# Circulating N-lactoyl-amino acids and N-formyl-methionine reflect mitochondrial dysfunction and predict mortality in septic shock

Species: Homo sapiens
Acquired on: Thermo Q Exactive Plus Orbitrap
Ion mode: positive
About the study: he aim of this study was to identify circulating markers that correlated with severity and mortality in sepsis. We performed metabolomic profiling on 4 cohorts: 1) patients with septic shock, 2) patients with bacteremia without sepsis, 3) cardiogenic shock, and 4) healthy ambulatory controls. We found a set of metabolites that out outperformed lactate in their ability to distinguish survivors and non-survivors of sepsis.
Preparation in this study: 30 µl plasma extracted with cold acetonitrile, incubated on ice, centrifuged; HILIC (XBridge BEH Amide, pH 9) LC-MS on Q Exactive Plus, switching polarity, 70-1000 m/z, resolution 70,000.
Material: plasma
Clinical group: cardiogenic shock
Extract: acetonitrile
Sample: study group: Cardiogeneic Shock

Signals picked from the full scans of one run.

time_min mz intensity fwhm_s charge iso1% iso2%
2.20 402.766 2.0e5 15 - - -
2.20 613.340 2.0e5 19 - - -
2.20 77.380 2.0e5 10 - - -
2.20 486.196 1.8e5 25 - - -
2.20 527.295 1.8e5 26 - - -
2.20 424.779 1.4e5 19 - - -
2.20 194.092 1.3e5 10 - - -
2.20 655.418 1.2e5 22 - - -
2.20 533.842 1.1e5 23 - - -
2.20 105.037 1.0e5 8 - - -
2.20 347.709 8.6e4 20 - - -
2.20 362.126 7.7e4 12 - - -
2.20 149.063 7.1e4 6 - - -
2.20 159.113 7.0e4 14 - - -
2.22 368.719 1.2e6 20 - - -
2.22 487.800 1.1e6 23 2 32 -
2.22 194.103 9.5e5 12 1 9 -
2.22 868.510 6.7e5 24 1 42 13
2.22 568.339 6.6e5 25 1 35 -
2.22 676.004 5.9e5 24 1 35 -
2.22 597.286 5.5e5 42 1 31 -
2.22 378.236 5.0e5 21 2 26 -
2.22 546.353 4.5e5 25 - - -
2.22 154.063 3.8e5 16 - - -
2.22 531.826 3.8e5 24 - - -
2.22 489.816 3.4e5 23 2 45 -
2.22 333.144 2.7e5 25 1 20 -
2.22 434.759 2.3e5 23 2 58 -
2.22 422.763 1.7e5 20 - - -
2.22 82.272 1.2e5 20 - - -
2.22 141.066 1.2e5 10 - - -
2.22 468.805 1.1e5 13 - - -
2.22 717.366 1.1e5 20 - - -
2.22 830.520 1.0e5 20 - - -
2.22 446.792 9.9e4 16 - - -
2.22 841.201 8.8e4 20 - - -
2.22 110.060 8.4e4 10 - - -
2.22 251.127 7.0e4 17 - - -
2.22 77.492 6.4e4 11 - - -
2.22 510.391 6.4e4 18 - - -
